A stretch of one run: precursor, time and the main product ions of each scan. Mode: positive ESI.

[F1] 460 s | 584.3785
peak 89.0615 I=46 / peak 133.0870 I=52 / peak 135.1223 I=51 / peak 200.1201 I=46 /
peak 206.9161 I=52 / peak 325.3132 I=48 / peak 330.2635 I=44 / peak 379.2029 I=43 /
peak 402.8317 I=40 / peak 455.3382 I=49 / peak 548.7922 I=42 / peak 565.2571 I=41 /
peak 581.3619 I=53 / peak 584.3821 I=999

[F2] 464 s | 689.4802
peak 133.0824 I=7 / peak 207.0347 I=7 / peak 211.0115 I=7 / peak 273.1333 I=7 /
peak 298.2713 I=8 / peak 301.1608 I=8 / peak 405.2081 I=10 / peak 455.3121 I=6 /
peak 588.4288 I=7 / peak 659.4310 I=9 / peak 686.4602 I=15 / peak 687.3911 I=14 /
peak 687.4568 I=7 / peak 689.4799 I=999

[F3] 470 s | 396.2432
peak 95.0850 I=198 / peak 171.1438 I=385 / peak 230.2143 I=158 / peak 233.0655 I=231 /
peak 233.1013 I=169 / peak 238.0466 I=180 / peak 277.1054 I=169 / peak 294.8446 I=171 /
peak 302.1815 I=280 / peak 307.0980 I=194 / peak 308.1148 I=160 / peak 311.2857 I=414 /
peak 333.1888 I=191 / peak 396.2489 I=999

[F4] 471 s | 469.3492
peak 109.1030 I=47 / peak 156.8914 I=37 / peak 187.1512 I=89 / peak 193.1619 I=50 /
peak 216.1770 I=36 / peak 309.2777 I=57 / peak 323.0130 I=35 / peak 350.8896 I=46 /
peak 372.2274 I=35 / peak 415.2107 I=21 / peak 451.3081 I=47 / peak 466.1223 I=24 /
peak 467.3593 I=22 / peak 469.3498 I=999

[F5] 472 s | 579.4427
peak 89.0603 I=56 / peak 199.2043 I=41 / peak 232.9335 I=41 / peak 262.1243 I=48 /
peak 277.0995 I=41 / peak 311.2931 I=999 / peak 312.2948 I=196 / peak 473.3732 I=56 /
peak 579.4447 I=168

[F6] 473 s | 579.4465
peak 134.0910 I=86 / peak 173.1154 I=60 / peak 177.1174 I=50 / peak 183.1337 I=54 /
peak 184.0697 I=68 / peak 311.2923 I=999 / peak 312.2936 I=168 / peak 313.3058 I=43 /
peak 429.3565 I=52 / peak 473.3838 I=102 / peak 531.2569 I=41 / peak 557.9580 I=59 /
peak 576.3626 I=45 / peak 579.4531 I=185

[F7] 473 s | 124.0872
peak 123.0916 I=153 / peak 124.0519 I=15 / peak 124.0876 I=999

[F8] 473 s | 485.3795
peak 123.8880 I=122 / peak 186.9872 I=134 / peak 272.1901 I=177 / peak 311.1672 I=115 /
peak 311.2954 I=249 / peak 360.7110 I=139 / peak 369.1068 I=117 / peak 430.2730 I=137 /
peak 442.2555 I=112 / peak 466.9495 I=157 / peak 482.3311 I=103 / peak 482.3775 I=120 /
peak 483.3590 I=308 / peak 485.3771 I=999

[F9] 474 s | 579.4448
peak 145.0857 I=89 / peak 210.9998 I=96 / peak 227.1991 I=333 / peak 301.8791 I=81 /
peak 311.1149 I=81 / peak 311.2946 I=999 / peak 312.2979 I=413 / peak 323.1468 I=83 /
peak 339.3264 I=90 / peak 473.3797 I=177 / peak 545.7841 I=75 / peak 570.0363 I=123 /
peak 577.3554 I=81 / peak 579.4456 I=277

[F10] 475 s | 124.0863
peak 124.0415 I=154 / peak 124.0866 I=999

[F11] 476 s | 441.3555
peak 217.1923 I=84 / peak 265.0473 I=90 / peak 281.0518 I=70 / peak 289.0859 I=35 /
peak 307.1735 I=35 / peak 401.2825 I=76 / peak 418.2420 I=48 / peak 438.8714 I=72 /
peak 439.3318 I=146 / peak 441.3566 I=999

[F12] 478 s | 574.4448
peak 167.1296 I=39 / peak 184.1269 I=61 / peak 222.1493 I=50 / peak 227.2023 I=46 /
peak 240.1601 I=74 / peak 258.1697 I=179 / peak 259.1721 I=44 / peak 328.2979 I=45 /
peak 402.3346 I=107 / peak 403.3378 I=45 / peak 571.4190 I=242 / peak 572.4233 I=115 /
peak 572.6692 I=45 / peak 574.4446 I=999

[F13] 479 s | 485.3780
peak 207.0978 I=31 / peak 312.2995 I=34 / peak 342.1050 I=31 / peak 349.2014 I=27 /
peak 370.8763 I=33 / peak 412.0152 I=18 / peak 418.7980 I=41 / peak 444.2101 I=46 /
peak 464.8753 I=23 / peak 466.3592 I=33 / peak 482.3631 I=25 / peak 483.3113 I=88 /
peak 483.3621 I=208 / peak 485.3819 I=999

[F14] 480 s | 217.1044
peak 217.1061 I=999 / peak 217.1486 I=112

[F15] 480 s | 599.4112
peak 253.8781 I=355 / peak 272.0924 I=269 / peak 280.8274 I=351 / peak 300.9221 I=432 /
peak 367.3396 I=355 / peak 494.0832 I=330 / peak 494.4743 I=302 / peak 554.7227 I=367 /
peak 581.0463 I=534 / peak 597.2377 I=416 / peak 597.3752 I=922 / peak 597.6857 I=494 /
peak 597.8898 I=302 / peak 599.4023 I=999

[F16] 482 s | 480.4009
peak 87.0421 I=100 / peak 173.1277 I=79 / peak 200.8618 I=57 / peak 222.9169 I=69 /
peak 255.2332 I=41 / peak 309.9063 I=75 / peak 346.7810 I=94 / peak 478.3031 I=53 /
peak 478.3858 I=20 / peak 480.4005 I=999

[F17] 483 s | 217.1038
peak 153.9390 I=102 / peak 217.1036 I=999

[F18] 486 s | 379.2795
peak 140.9859 I=66 / peak 149.0917 I=84 / peak 185.8937 I=65 / peak 275.2509 I=65 /
peak 315.2105 I=65 / peak 335.8914 I=35 / peak 342.8422 I=50 / peak 357.1544 I=99 /
peak 361.3458 I=86 / peak 377.2505 I=70 / peak 377.3178 I=61 / peak 379.2813 I=999

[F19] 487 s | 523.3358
peak 177.1131 I=223 / peak 200.1729 I=130 / peak 208.0341 I=212 / peak 240.8807 I=159 /
peak 247.9301 I=180 / peak 250.1754 I=150 / peak 301.8756 I=180 / peak 321.2051 I=173 /
peak 463.3966 I=282 / peak 482.4086 I=157 / peak 508.0014 I=162 / peak 520.3704 I=155 /
peak 520.8260 I=228 / peak 523.3381 I=999

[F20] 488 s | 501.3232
peak 95.0859 I=143 / peak 199.1717 I=174 / peak 228.2044 I=152 / peak 239.1563 I=211 /
peak 255.2325 I=123 / peak 356.3285 I=117 / peak 368.7868 I=178 / peak 438.8249 I=202 /
peak 498.3177 I=126 / peak 498.9560 I=143 / peak 499.3274 I=167 / peak 499.3529 I=160 /
peak 499.3986 I=999 / peak 501.3186 I=766

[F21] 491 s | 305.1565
peak 259.0357 I=55 / peak 285.2766 I=102 / peak 303.1443 I=53 / peak 303.3039 I=15 /
peak 305.1554 I=999

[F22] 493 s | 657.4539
peak 257.2513 I=64 / peak 277.0970 I=71 / peak 285.2798 I=62 / peak 384.2827 I=64 /
peak 438.7450 I=64 / peak 455.3853 I=57 / peak 513.3842 I=67 / peak 559.3812 I=202 /
peak 594.3290 I=69 / peak 620.7084 I=59 / peak 628.3774 I=70 / peak 654.5118 I=97 /
peak 655.4409 I=104 / peak 657.4540 I=999

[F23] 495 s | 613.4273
peak 259.1090 I=42 / peak 263.1554 I=62 / peak 287.0052 I=65 / peak 303.1446 I=75 /
peak 342.8203 I=51 / peak 355.2982 I=53 / peak 371.0907 I=57 / peak 405.3315 I=41 /
peak 515.3774 I=44 / peak 550.7623 I=46 / peak 598.6356 I=46 / peak 607.9023 I=46 /
peak 611.4460 I=56 / peak 613.4308 I=999

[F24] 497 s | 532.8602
peak 177.1169 I=278 / peak 226.9711 I=166 / peak 324.8356 I=43 / peak 385.3686 I=158 /
peak 394.8102 I=203 / peak 446.8492 I=168 / peak 521.3672 I=115 / peak 525.2881 I=125 /
peak 528.0400 I=82 / peak 530.4940 I=90 / peak 532.8599 I=999

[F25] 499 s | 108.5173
peak 108.0899 I=999

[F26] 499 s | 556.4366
peak 133.1003 I=97 / peak 147.0999 I=88 / peak 147.1172 I=72 / peak 178.1155 I=71 /
peak 227.1975 I=76 / peak 240.1513 I=80 / peak 240.1777 I=90 / peak 292.2261 I=79 /
peak 305.8552 I=75 / peak 364.8251 I=78 / peak 413.2664 I=84 / peak 463.1927 I=76 /
peak 553.4088 I=96 / peak 556.4351 I=999

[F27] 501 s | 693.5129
peak 171.1396 I=91 / peak 172.1405 I=161 / peak 199.1695 I=605 / peak 200.1648 I=93 /
peak 227.1999 I=999 / peak 247.0820 I=95 / peak 255.2298 I=433 / peak 265.2555 I=86 /
peak 389.2903 I=103 / peak 461.3468 I=87 / peak 614.6752 I=88 / peak 641.6165 I=87 /
peak 650.4094 I=88 / peak 693.5052 I=228

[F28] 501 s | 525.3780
peak 239.1675 I=70 / peak 245.2099 I=52 / peak 306.0901 I=60 / peak 354.3358 I=82 /
peak 374.7830 I=66 / peak 400.8074 I=79 / peak 436.7550 I=53 / peak 460.7643 I=68 /
peak 460.8143 I=65 / peak 507.8039 I=76 / peak 520.6132 I=52 / peak 522.4103 I=195 /
peak 523.4221 I=72 / peak 525.3743 I=999

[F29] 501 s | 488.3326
peak 204.1424 I=205 / peak 208.0019 I=380 / peak 208.8852 I=194 / peak 233.1186 I=298 /
peak 240.9137 I=213 / peak 280.9021 I=391 / peak 305.1152 I=186 / peak 308.7940 I=325 /
peak 346.2350 I=422 / peak 392.7155 I=225 / peak 444.8861 I=314 / peak 485.3409 I=364 /
peak 486.8122 I=399 / peak 488.3282 I=999

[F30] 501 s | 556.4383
peak 137.1355 I=315 / peak 177.1093 I=287 / peak 202.9216 I=368 / peak 204.0777 I=469 /
peak 215.0955 I=449 / peak 240.1625 I=368 / peak 413.2588 I=492 / peak 422.8105 I=335 /
peak 431.2850 I=359 / peak 488.2610 I=272 / peak 536.4500 I=311 / peak 536.7157 I=497 /
peak 553.8741 I=507 / peak 556.4307 I=999

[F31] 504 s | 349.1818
peak 148.9928 I=120 / peak 280.9965 I=70 / peak 292.8506 I=15 / peak 333.0053 I=93 /
peak 349.1825 I=999

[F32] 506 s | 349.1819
peak 347.1303 I=92 / peak 347.1689 I=136 / peak 349.1843 I=999

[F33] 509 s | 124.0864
peak 83.0590 I=19 / peak 124.0868 I=999

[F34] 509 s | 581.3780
peak 89.0628 I=410 / peak 195.1118 I=332 / peak 228.2043 I=234 / peak 264.1676 I=285 /
peak 305.1233 I=220 / peak 307.2299 I=251 / peak 343.0380 I=198 / peak 367.7947 I=234 /
peak 453.7423 I=223 / peak 491.7757 I=282 / peak 494.2709 I=181 / peak 498.8208 I=310 /
peak 562.7173 I=187 / peak 581.3764 I=999

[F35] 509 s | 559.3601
peak 117.0882 I=65 / peak 166.9792 I=66 / peak 199.1671 I=74 / peak 227.1993 I=227 /
peak 431.7790 I=66 / peak 448.8149 I=80 / peak 496.8020 I=69 / peak 512.7599 I=79 /
peak 556.5038 I=90 / peak 556.8455 I=69 / peak 557.4388 I=999 / peak 557.5058 I=94 /
peak 557.8099 I=101 / peak 559.3618 I=464

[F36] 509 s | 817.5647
peak 103.0730 I=87 / peak 133.0861 I=59 / peak 177.1156 I=84 / peak 313.3058 I=62 /
peak 362.1749 I=57 / peak 365.3002 I=76 / peak 429.2608 I=67 / peak 765.4774 I=63 /
peak 797.9106 I=58 / peak 803.3579 I=119 / peak 807.5557 I=60 / peak 814.8482 I=84 /
peak 815.5815 I=144 / peak 817.5690 I=999

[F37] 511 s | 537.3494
peak 109.1027 I=241 / peak 211.0928 I=286 / peak 227.2003 I=604 / peak 227.2431 I=192 /
peak 228.2048 I=174 / peak 282.2725 I=165 / peak 283.2860 I=219 / peak 291.2363 I=169 /
peak 342.0772 I=162 / peak 361.7531 I=158 / peak 382.2661 I=156 / peak 492.7748 I=151 /
peak 534.4869 I=160 / peak 537.3463 I=999

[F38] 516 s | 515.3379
peak 99.1180 I=272 / peak 190.1606 I=194 / peak 233.0691 I=170 / peak 302.8474 I=167 /
peak 302.8861 I=146 / peak 361.1599 I=143 / peak 361.2599 I=201 / peak 400.8486 I=189 /
peak 418.8275 I=203 / peak 495.7549 I=134 / peak 496.8317 I=177 / peak 513.3699 I=299 /
peak 513.4095 I=217 / peak 515.3368 I=999

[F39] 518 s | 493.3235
peak 184.8895 I=999 / peak 203.0129 I=405 / peak 271.1077 I=500 / peak 299.2077 I=452 /
peak 300.8833 I=758 / peak 306.8318 I=423 / peak 356.8815 I=541 / peak 379.1628 I=358 /
peak 400.7934 I=529 / peak 400.8439 I=875 / peak 428.8588 I=476 / peak 460.7793 I=417 /
peak 483.2871 I=405 / peak 490.8185 I=500

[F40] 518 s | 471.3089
peak 227.1969 I=238 / peak 228.2006 I=223 / peak 240.2273 I=287 / peak 306.8462 I=296 /
peak 309.1119 I=186 / peak 325.0769 I=208 / peak 340.9495 I=226 / peak 355.9894 I=232 /
peak 423.8255 I=208 / peak 424.7526 I=217 / peak 469.3584 I=189 / peak 469.3942 I=254 /
peak 469.4467 I=202 / peak 471.3137 I=999

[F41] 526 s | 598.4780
peak 89.0536 I=80 / peak 121.0992 I=86 / peak 124.1132 I=102 / peak 184.1315 I=84 /
peak 210.1475 I=80 / peak 230.1718 I=62 / peak 276.2319 I=64 / peak 364.3025 I=95 /
peak 365.3315 I=63 / peak 380.2777 I=110 / peak 424.7735 I=66 / peak 451.4075 I=73 /
peak 554.1130 I=112 / peak 598.4799 I=999

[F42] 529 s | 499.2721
peak 107.9652 I=80 / peak 271.2554 I=93 / peak 284.8115 I=104 / peak 303.8304 I=78 /
peak 309.1955 I=72 / peak 334.1644 I=81 / peak 340.8716 I=101 / peak 374.0157 I=81 /
peak 403.3060 I=96 / peak 438.8322 I=74 / peak 478.8073 I=78 / peak 496.8000 I=98 /
peak 497.3674 I=108 / peak 499.2762 I=999

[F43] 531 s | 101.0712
peak 83.0875 I=191 / peak 101.0705 I=999

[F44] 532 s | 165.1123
peak 124.0901 I=263 / peak 165.1139 I=999

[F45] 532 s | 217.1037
peak 90.9762 I=83 / peak 136.0897 I=68 / peak 217.1051 I=999

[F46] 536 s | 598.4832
peak 142.0866 I=145 / peak 172.9843 I=175 / peak 185.1387 I=126 / peak 206.8974 I=112 /
peak 231.2131 I=125 / peak 260.2488 I=119 / peak 304.2699 I=128 / peak 391.2654 I=175 /
peak 402.7914 I=114 / peak 478.7943 I=145 / peak 595.3826 I=206 / peak 595.9002 I=184 /
peak 596.4238 I=309 / peak 598.4824 I=999

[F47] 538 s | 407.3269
peak 178.9195 I=94 / peak 224.9138 I=96 / peak 239.8688 I=119 / peak 240.8845 I=137 /
peak 269.9922 I=98 / peak 312.2184 I=170 / peak 344.8112 I=94 / peak 362.9140 I=51 /
peak 365.2880 I=147 / peak 405.1365 I=74 / peak 405.3273 I=297 / peak 407.3264 I=999

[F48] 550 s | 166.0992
peak 108.0827 I=414 / peak 124.0537 I=307 / peak 124.0871 I=502 / peak 125.0820 I=322 /
peak 166.1015 I=999

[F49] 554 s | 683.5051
peak 117.0991 I=31 / peak 284.8199 I=26 / peak 311.2968 I=37 / peak 439.2032 I=26 /
peak 467.4155 I=31 / peak 486.7360 I=25 / peak 504.7369 I=31 / peak 517.3409 I=43 /
peak 601.7507 I=34 / peak 618.7353 I=25 / peak 665.6093 I=28 / peak 680.7089 I=34 /
peak 681.4847 I=39 / peak 683.5042 I=999

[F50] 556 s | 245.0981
peak 116.9820 I=140 / peak 226.9499 I=163 / peak 228.7699 I=37 / peak 245.0987 I=999

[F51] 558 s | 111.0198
peak 89.0071 I=999

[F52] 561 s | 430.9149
peak 90.9754 I=690 / peak 158.9663 I=812 / peak 226.9421 I=487 / peak 310.1581 I=577 /
peak 316.8572 I=430 / peak 322.8704 I=260 / peak 368.8806 I=601 / peak 428.9995 I=495 /
peak 429.2776 I=999 / peak 429.3196 I=917

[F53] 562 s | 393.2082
peak 158.9658 I=136 / peak 176.9735 I=165 / peak 207.1143 I=88 / peak 224.0447 I=136 /
peak 226.9521 I=167 / peak 280.8451 I=145 / peak 307.1787 I=161 / peak 340.9516 I=88 /
peak 391.2029 I=194 / peak 393.2076 I=999

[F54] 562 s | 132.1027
peak 86.0950 I=999

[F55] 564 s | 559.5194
peak 96.9231 I=892 / peak 244.8930 I=834 / peak 292.2258 I=534 / peak 299.1884 I=679 /
peak 320.8696 I=640 / peak 331.8858 I=766 / peak 348.8899 I=903 / peak 420.8164 I=999 /
peak 427.8352 I=669 / peak 446.7957 I=524 / peak 469.7885 I=553 / peak 489.2902 I=631 /
peak 512.8613 I=553 / peak 557.4052 I=990

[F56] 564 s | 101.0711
peak 101.0707 I=999 / peak 101.1194 I=131 / peak 101.1451 I=15

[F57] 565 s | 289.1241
peak 184.8913 I=124 / peak 223.9022 I=71 / peak 245.1831 I=45 / peak 272.0960 I=153 /
peak 287.1591 I=88 / peak 289.1229 I=999

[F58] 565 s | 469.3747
peak 185.2315 I=38 / peak 284.8172 I=72 / peak 287.1765 I=104 / peak 338.8462 I=74 /
peak 354.9816 I=65 / peak 356.8346 I=45 / peak 357.2990 I=67 / peak 362.8312 I=86 /
peak 400.9923 I=61 / peak 421.9298 I=47 / peak 422.7740 I=86 / peak 469.3765 I=999

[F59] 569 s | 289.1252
peak 220.9379 I=99 / peak 287.1665 I=156 / peak 289.1273 I=999

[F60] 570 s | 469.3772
peak 104.9674 I=26 / peak 106.9651 I=72 / peak 222.9090 I=65 / peak 232.8941 I=92 /
peak 282.8718 I=54 / peak 287.1125 I=63 / peak 297.1197 I=66 / peak 322.8641 I=24 /
peak 345.8066 I=57 / peak 422.7920 I=109 / peak 424.8094 I=49 / peak 424.8705 I=65 /
peak 440.8088 I=55 / peak 469.3777 I=999

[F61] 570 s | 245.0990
peak 112.0389 I=182 / peak 125.9767 I=96 / peak 188.1177 I=101 / peak 227.1271 I=104 /
peak 245.0983 I=999

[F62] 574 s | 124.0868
peak 80.0578 I=7 / peak 124.0871 I=999

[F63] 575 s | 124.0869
peak 83.0695 I=12 / peak 124.0868 I=999

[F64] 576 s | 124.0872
peak 83.0611 I=17 / peak 124.0880 I=999

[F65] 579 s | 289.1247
peak 220.9362 I=999 / peak 241.9166 I=988 / peak 252.8754 I=523 / peak 256.0830 I=395 /
peak 287.1500 I=604

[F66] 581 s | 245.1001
peak 119.0593 I=182 / peak 175.9762 I=26 / peak 182.0988 I=174 / peak 188.9770 I=160 /
peak 216.8754 I=18 / peak 245.0989 I=999

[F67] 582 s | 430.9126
peak 158.9640 I=347 / peak 158.9958 I=135 / peak 192.8975 I=112 / peak 226.9540 I=999 /
peak 278.9021 I=215 / peak 294.9317 I=309 / peak 300.8806 I=129 / peak 303.8226 I=159 /
peak 360.9864 I=110 / peak 361.1407 I=110 / peak 388.9464 I=108 / peak 414.9512 I=131 /
peak 429.2449 I=125 / peak 429.2880 I=118

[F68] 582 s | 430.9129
peak 158.9613 I=105 / peak 165.0896 I=117 / peak 176.9769 I=108 / peak 226.9514 I=999 /
peak 227.9552 I=122 / peak 262.0860 I=84 / peak 279.9029 I=103 / peak 300.8824 I=127 /
peak 315.1237 I=125 / peak 361.1821 I=122 / peak 368.8816 I=168 / peak 381.8302 I=69 /
peak 429.2130 I=179 / peak 429.3050 I=235

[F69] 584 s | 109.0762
peak 108.0802 I=254 / peak 109.0749 I=999

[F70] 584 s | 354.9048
peak 80.9475 I=353 / peak 150.9355 I=388 / peak 158.9667 I=418 / peak 216.9387 I=327 /
peak 219.9312 I=413 / peak 220.1053 I=331 / peak 222.9091 I=263 / peak 240.9195 I=999 /
peak 273.1760 I=245 / peak 308.9055 I=267 / peak 352.9565 I=233 / peak 353.1250 I=422

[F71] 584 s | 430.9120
peak 153.0695 I=127 / peak 158.9652 I=333 / peak 221.9929 I=145 / peak 226.9502 I=999 /
peak 256.2654 I=46 / peak 298.1031 I=193 / peak 322.8697 I=122 / peak 365.0074 I=127 /
peak 368.8768 I=285 / peak 414.9838 I=137 / peak 416.7664 I=48 / peak 429.2841 I=313 /
peak 429.3199 I=277

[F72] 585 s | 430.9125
peak 90.9760 I=191 / peak 158.9633 I=128 / peak 226.9484 I=999 / peak 260.1331 I=152 /
peak 272.9764 I=235 / peak 294.9365 I=383 / peak 295.9568 I=125 / peak 297.0035 I=143 /
peak 362.9283 I=126 / peak 363.0034 I=150 / peak 368.8690 I=145 / peak 369.2721 I=121 /
peak 429.2484 I=390 / peak 429.2747 I=403

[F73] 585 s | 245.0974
peak 107.9629 I=136 / peak 124.0951 I=149 / peak 158.9645 I=165 / peak 227.1301 I=113 /
peak 245.1008 I=999

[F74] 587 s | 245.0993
peak 124.0897 I=519 / peak 164.1187 I=151 / peak 177.0127 I=133 / peak 187.0559 I=158 /
peak 203.9964 I=166 / peak 229.0476 I=40 / peak 245.1025 I=999

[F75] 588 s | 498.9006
peak 158.9632 I=374 / peak 226.9539 I=999 / peak 294.9469 I=158 / peak 296.9894 I=155 /
peak 322.8765 I=182 / peak 362.9166 I=214 / peak 382.8382 I=190 / peak 390.8472 I=224 /
peak 390.8701 I=211 / peak 400.8153 I=145 / peak 421.7550 I=169 / peak 432.2231 I=185 /
peak 437.8462 I=185 / peak 481.3727 I=177

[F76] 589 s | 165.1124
peak 124.0850 I=202 / peak 148.1092 I=198 / peak 165.1101 I=999

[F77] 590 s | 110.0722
peak 109.0759 I=469 / peak 109.1105 I=211 / peak 110.0733 I=999 / peak 110.3527 I=62

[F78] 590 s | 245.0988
peak 90.9722 I=144 / peak 124.0844 I=160 / peak 158.9603 I=141 / peak 175.9519 I=100 /
peak 205.1358 I=107 / peak 207.1028 I=112 / peak 226.9523 I=94 / peak 245.0968 I=999

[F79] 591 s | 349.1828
peak 89.0572 I=51 / peak 160.0916 I=32 / peak 181.9477 I=45 / peak 193.9230 I=42 /
peak 212.0417 I=31 / peak 212.1058 I=53 / peak 294.1321 I=44 / peak 347.1613 I=40 /
peak 349.1841 I=999

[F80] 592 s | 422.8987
peak 158.9619 I=175 / peak 222.9068 I=371 / peak 223.9227 I=198 / peak 240.9167 I=396 /
peak 241.9129 I=217 / peak 242.9154 I=156 / peak 244.9055 I=175 / peak 279.8989 I=234 /
peak 308.9088 I=999 / peak 330.9197 I=242 / peak 337.1414 I=196 / peak 348.9043 I=314 /
peak 357.2074 I=202 / peak 376.8914 I=245

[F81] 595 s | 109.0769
peak 109.0750 I=999

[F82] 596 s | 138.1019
peak 123.0824 I=88 / peak 138.1039 I=999

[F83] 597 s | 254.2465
peak 253.0798 I=195 / peak 253.2280 I=123 / peak 254.1009 I=200 / peak 254.2480 I=999 /
peak 254.2915 I=332

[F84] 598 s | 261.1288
peak 149.9304 I=118 / peak 185.0280 I=111 / peak 190.9101 I=101 / peak 196.9056 I=96 /
peak 212.9223 I=117 / peak 215.8949 I=114 / peak 218.8657 I=95 / peak 236.9353 I=93 /
peak 238.9112 I=93 / peak 241.9333 I=116 / peak 250.9330 I=96 / peak 251.9147 I=132 /
peak 256.8452 I=92 / peak 261.1299 I=999

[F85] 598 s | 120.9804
peak 84.9601 I=999 / peak 102.9703 I=513 / peak 120.9812 I=331

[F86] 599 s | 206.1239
peak 116.9518 I=563 / peak 117.9623 I=478 / peak 146.9346 I=563 / peak 152.9769 I=415 /
peak 153.9507 I=788 / peak 163.9658 I=999 / peak 165.9628 I=837 / peak 170.9587 I=992 /
peak 174.9673 I=640 / peak 176.8972 I=633 / peak 181.9867 I=633 / peak 188.9707 I=485 /
peak 189.9746 I=478 / peak 200.9489 I=570

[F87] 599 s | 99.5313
peak 79.0178 I=408 / peak 87.0050 I=106 / peak 88.0231 I=999 / peak 91.0264 I=40 /
peak 97.0064 I=46 / peak 97.0293 I=660

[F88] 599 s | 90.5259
peak 79.0181 I=172 / peak 80.0188 I=43 / peak 88.0235 I=999

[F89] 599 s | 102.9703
peak 79.0171 I=73 / peak 84.9601 I=999 / peak 85.9613 I=51 / peak 88.0226 I=291 /
peak 97.0290 I=228 / peak 102.9705 I=429

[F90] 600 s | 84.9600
peak 84.9602 I=999

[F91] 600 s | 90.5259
peak 74.9479 I=169 / peak 78.9633 I=189 / peak 79.0191 I=999 / peak 88.0237 I=917

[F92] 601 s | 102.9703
peak 79.0173 I=100 / peak 82.0200 I=44 / peak 84.9600 I=999 / peak 85.9624 I=55 /
peak 88.0241 I=274 / peak 91.0276 I=101 / peak 97.0290 I=132 / peak 100.0323 I=45 /
peak 102.9697 I=301

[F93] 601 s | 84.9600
peak 84.9597 I=999 / peak 84.9944 I=179

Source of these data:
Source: Homo sapiens
MS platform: maXis
Preparation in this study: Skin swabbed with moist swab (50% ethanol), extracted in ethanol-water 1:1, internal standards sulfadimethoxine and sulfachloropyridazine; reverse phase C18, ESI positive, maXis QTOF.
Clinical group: healthy
Material: facial skin swab
Method: C18 reverse phase, ESI positive, maXis
Extract: ethanol-water 1:1
Dataset: Shiseido skin samples
Keywords: skin, beauty products
